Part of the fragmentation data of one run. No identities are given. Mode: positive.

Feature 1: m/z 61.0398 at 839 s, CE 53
61.0401 (100) | 59.5129 (3) | 58.8364 (3) | 54.8862 (3)

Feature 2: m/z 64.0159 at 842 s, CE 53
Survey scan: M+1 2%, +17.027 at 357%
64.0186 (100)

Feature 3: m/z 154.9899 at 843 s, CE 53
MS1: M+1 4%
114.0921 (81) | 78.9699 (45) | 72.9375 (100)

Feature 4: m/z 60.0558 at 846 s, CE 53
60.0812 (23) | 60.0561 (100) | 60.0449 (18)

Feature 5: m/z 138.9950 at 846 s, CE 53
92.1103 (98) | 72.5372 (96) | 61.1688 (90) | 58.4735 (100)

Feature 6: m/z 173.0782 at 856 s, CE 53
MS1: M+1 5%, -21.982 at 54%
173.0793 (46) | 91.9522 (28) | 86.0967 (100) | 84.0811 (59)

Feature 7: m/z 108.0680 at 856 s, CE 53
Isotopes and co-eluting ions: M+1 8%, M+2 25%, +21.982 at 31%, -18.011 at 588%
91.9502 (100) | 60.9808 (34) | 60.1921 (39) | 59.1407 (33)

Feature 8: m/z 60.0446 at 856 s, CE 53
60.0813 (16) | 60.0561 (100)

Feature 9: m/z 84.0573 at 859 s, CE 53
57.9296 (24) | 56.0499 (100)

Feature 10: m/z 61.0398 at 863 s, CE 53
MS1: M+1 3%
61.0846 (5) | 61.0401 (100)

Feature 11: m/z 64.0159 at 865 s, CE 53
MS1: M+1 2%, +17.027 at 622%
64.0188 (100)

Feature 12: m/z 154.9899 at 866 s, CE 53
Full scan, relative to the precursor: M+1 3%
144.4444 (100) | 123.4629 (88) | 111.0923 (97) | 100.0747 (89) | 72.3192 (79) | 61.2881 (75)

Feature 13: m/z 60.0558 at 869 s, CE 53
60.0812 (17) | 60.0561 (100) | 60.0449 (14)

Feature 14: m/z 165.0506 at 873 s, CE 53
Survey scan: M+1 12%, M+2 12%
124.1397 (94) | 115.1179 (100) | 88.0538 (93) | 70.0974 (96) | 63.9518 (97)

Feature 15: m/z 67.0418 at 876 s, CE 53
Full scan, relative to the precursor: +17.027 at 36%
57.6389 (93) | 55.1503 (88) | 53.9933 (100) | 53.8032 (99)

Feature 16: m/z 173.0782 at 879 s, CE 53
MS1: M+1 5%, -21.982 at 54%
173.0789 (30) | 86.0967 (100) | 70.0655 (23) | 52.9352 (17)

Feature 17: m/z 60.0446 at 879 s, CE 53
60.0812 (16) | 60.0561 (100)

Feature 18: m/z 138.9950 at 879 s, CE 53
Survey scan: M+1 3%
92.1105 (100) | 64.0693 (47) | 63.9508 (51) | 63.0950 (49)

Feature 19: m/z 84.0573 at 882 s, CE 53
74.2244 (33) | 56.0500 (100)

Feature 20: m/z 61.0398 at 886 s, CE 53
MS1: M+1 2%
61.0401 (100) | 59.3068 (2)

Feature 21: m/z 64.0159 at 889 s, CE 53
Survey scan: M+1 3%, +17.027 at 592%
64.0185 (100) | 53.9107 (42) | 52.7054 (41)

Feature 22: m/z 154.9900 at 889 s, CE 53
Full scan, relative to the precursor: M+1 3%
87.9521 (100) | 73.9903 (100) | 53.0654 (98)

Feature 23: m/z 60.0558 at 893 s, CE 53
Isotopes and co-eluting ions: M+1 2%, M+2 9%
60.0812 (19) | 60.0561 (100) | 60.0448 (16)

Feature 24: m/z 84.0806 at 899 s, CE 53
84.0810 (100) | 56.0501 (40)

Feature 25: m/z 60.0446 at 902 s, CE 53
60.0812 (17) | 60.0561 (100) | 60.0449 (14)

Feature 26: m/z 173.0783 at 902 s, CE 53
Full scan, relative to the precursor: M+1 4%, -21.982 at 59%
173.0792 (35) | 138.3176 (23) | 120.6956 (29) | 118.3615 (22) | 86.0968 (100) | 84.7911 (20) | 75.9230 (20) | 67.2137 (21)

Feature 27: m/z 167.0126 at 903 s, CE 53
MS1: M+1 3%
158.8207 (97) | 133.3680 (100) | 69.9379 (86) | 68.7792 (84) | 66.2923 (83)

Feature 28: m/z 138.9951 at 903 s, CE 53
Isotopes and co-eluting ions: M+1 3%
118.3651 (63) | 109.2019 (64) | 100.5441 (61) | 92.1106 (100) | 79.1822 (60) | 70.8778 (56) | 52.5808 (47)

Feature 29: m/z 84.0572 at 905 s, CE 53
56.0499 (100)

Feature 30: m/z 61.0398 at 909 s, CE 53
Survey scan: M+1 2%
61.0401 (100) | 59.1857 (3) | 57.2387 (2)

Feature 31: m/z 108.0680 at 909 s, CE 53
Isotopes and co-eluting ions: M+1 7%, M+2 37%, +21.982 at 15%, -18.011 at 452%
104.2521 (97) | 92.6331 (97) | 78.9205 (99) | 68.3399 (100)

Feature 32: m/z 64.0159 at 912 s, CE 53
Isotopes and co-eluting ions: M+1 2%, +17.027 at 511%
62.3010 (100) | 61.2078 (86) | 60.6749 (78) | 60.1595 (85) | 59.4618 (84) | 59.3311 (76) | 59.1920 (84) | 57.2488 (86) | 55.0134 (79) | 54.2085 (85) | 53.9916 (71) | 53.6337 (88) | 53.5344 (76) | 52.8251 (81) | 52.6381 (99)

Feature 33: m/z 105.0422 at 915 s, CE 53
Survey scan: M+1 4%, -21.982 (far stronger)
59.0689 (100)

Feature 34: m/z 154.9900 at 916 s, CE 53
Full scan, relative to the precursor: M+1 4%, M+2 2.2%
151.7700 (86) | 136.5022 (100) | 59.8136 (88)

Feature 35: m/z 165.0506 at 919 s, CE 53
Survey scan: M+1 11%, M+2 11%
142.0354 (88) | 133.4510 (57) | 119.0194 (100) | 101.0256 (61) | 62.8605 (56) | 62.4121 (44) | 62.3338 (47) | 58.7984 (40) | 55.2883 (38)

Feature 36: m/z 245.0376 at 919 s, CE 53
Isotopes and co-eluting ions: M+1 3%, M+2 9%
206.8786 (25) | 155.9910 (30) | 124.0188 (43) | 120.0116 (29) | 91.9504 (23) | 77.0278 (62) | 77.0100 (94) | 74.0239 (74) | 74.0063 (100)

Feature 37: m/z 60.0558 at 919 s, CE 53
60.0812 (22) | 60.0561 (100) | 60.0448 (16)

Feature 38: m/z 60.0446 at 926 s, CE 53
60.0812 (21) | 60.0561 (100) | 60.0449 (15)

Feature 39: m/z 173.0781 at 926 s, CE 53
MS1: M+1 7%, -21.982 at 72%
89.1709 (15) | 86.0964 (100) | 83.4931 (15) | 80.8778 (15) | 69.8926 (16) | 50.8403 (13)

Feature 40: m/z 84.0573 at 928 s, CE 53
75.9476 (30) | 56.0500 (100)

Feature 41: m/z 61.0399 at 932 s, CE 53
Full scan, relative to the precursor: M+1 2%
61.0401 (100) | 59.0456 (2) | 57.7491 (2) | 54.6832 (2) | 52.0094 (2)

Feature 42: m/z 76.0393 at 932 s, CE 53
58.0656 (100)

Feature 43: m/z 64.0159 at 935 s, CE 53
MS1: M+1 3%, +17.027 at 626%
56.6883 (100)

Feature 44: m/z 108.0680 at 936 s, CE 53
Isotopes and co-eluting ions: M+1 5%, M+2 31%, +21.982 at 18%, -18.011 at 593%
82.4835 (94) | 78.9946 (82) | 65.5811 (100) | 54.2832 (75)

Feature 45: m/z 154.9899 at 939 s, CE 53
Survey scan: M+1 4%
144.4115 (61) | 114.0918 (100) | 104.6773 (57) | 91.9517 (85)

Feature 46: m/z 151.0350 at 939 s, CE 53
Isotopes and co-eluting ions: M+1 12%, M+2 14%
86.8955 (100) | 78.3835 (75) | 70.7229 (82) | 54.7924 (80)

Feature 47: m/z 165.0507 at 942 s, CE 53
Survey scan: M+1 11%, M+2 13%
119.4449 (47) | 119.0193 (100) | 118.0346 (50) | 68.0653 (48) | 66.6610 (52)

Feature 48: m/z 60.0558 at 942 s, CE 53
60.0812 (22) | 60.0561 (100) | 60.0449 (15)

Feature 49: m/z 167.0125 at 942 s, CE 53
141.4426 (90) | 91.9504 (100) | 74.6278 (88) | 71.1698 (76) | 60.2935 (75)

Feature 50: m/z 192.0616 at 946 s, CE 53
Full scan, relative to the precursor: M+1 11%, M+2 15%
151.0360 (18) | 146.0302 (32) | 141.0509 (5) | 128.0197 (99) | 123.0406 (11) | 123.0143 (20) | 118.0352 (33) | 110.0092 (7) | 105.0036 (100) | 100.0247 (67) | 86.9930 (68) | 82.0139 (13) | 81.0934 (5) | 72.0613 (4) | 68.9825 (29)

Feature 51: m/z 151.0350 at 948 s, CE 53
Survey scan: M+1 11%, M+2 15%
133.4629 (82) | 114.4358 (71) | 105.0041 (100) | 91.9508 (88) | 81.0277 (76) | 66.8152 (80) | 62.7605 (88)

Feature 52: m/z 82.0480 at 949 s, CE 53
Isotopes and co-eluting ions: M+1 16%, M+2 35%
53.3726 (100)

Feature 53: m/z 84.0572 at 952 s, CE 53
73.9022 (22) | 56.0500 (100)

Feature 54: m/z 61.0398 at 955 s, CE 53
61.0846 (5) | 61.0401 (100) | 61.0289 (15)

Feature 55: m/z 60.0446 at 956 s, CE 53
60.0812 (23) | 60.0561 (100) | 60.0449 (19)

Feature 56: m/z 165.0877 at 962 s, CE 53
165.0884 (12) | 160.0314 (1) | 118.0795 (100) | 102.0715 (9) | 100.0558 (26) | 89.0681 (51) | 88.0603 (22) | 87.0525 (13) | 74.0490 (1) | 73.0602 (5) | 60.0570 (24) | 58.0414 (2)

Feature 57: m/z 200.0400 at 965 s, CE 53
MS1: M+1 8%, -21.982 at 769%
200.0415 (100) | 167.6269 (52) | 114.8935 (49) | 92.5875 (51) | 91.9516 (91) | 85.6907 (53) | 83.8550 (55) | 57.6773 (47) | 50.7672 (42)

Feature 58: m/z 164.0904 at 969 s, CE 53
118.0795 (95) | 117.0828 (47) | 117.0760 (100) | 102.0715 (9) | 101.0681 (7) | 100.0558 (30) | 99.0589 (13) | 99.0525 (37) | 89.0681 (73) | 88.0710 (22) | 88.0648 (48) | 88.0601 (30) | 87.0629 (7) | 87.0570 (14) | 87.0523 (12) | 86.0555 (5) | 86.0489 (7) | 73.0599 (5) | 60.0570 (48) | 59.0601 (5) | 59.0537 (19) | 58.0414 (5)

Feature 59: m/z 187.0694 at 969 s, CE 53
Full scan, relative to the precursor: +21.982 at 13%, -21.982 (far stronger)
187.0707 (100) | 151.5661 (57) | 151.5361 (57) | 145.7885 (82) | 141.9788 (60) | 136.6378 (55) | 108.6449 (68) | 106.4595 (65) | 95.2120 (48) | 74.9467 (52) | 70.6336 (51)

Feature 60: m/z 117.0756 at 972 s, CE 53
117.0755 (100) | 100.0560 (31) | 99.0528 (35) | 89.0682 (62) | 88.0708 (17) | 88.0648 (53) | 73.8846 (18) | 71.0688 (50) | 70.0656 (26) | 60.0571 (71) | 59.0536 (24)

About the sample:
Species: Rattus norvegicus
Acquired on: Thermo Q Exactive Orbitrap
Sample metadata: treatment: vehicle (saline); material: serum; health: control (group housed); time: 3 weeks treatment; group: Control; chromatography: HILIC; SeQuant ZIC-HILIC (150 x 2.1mm,5um)
Project: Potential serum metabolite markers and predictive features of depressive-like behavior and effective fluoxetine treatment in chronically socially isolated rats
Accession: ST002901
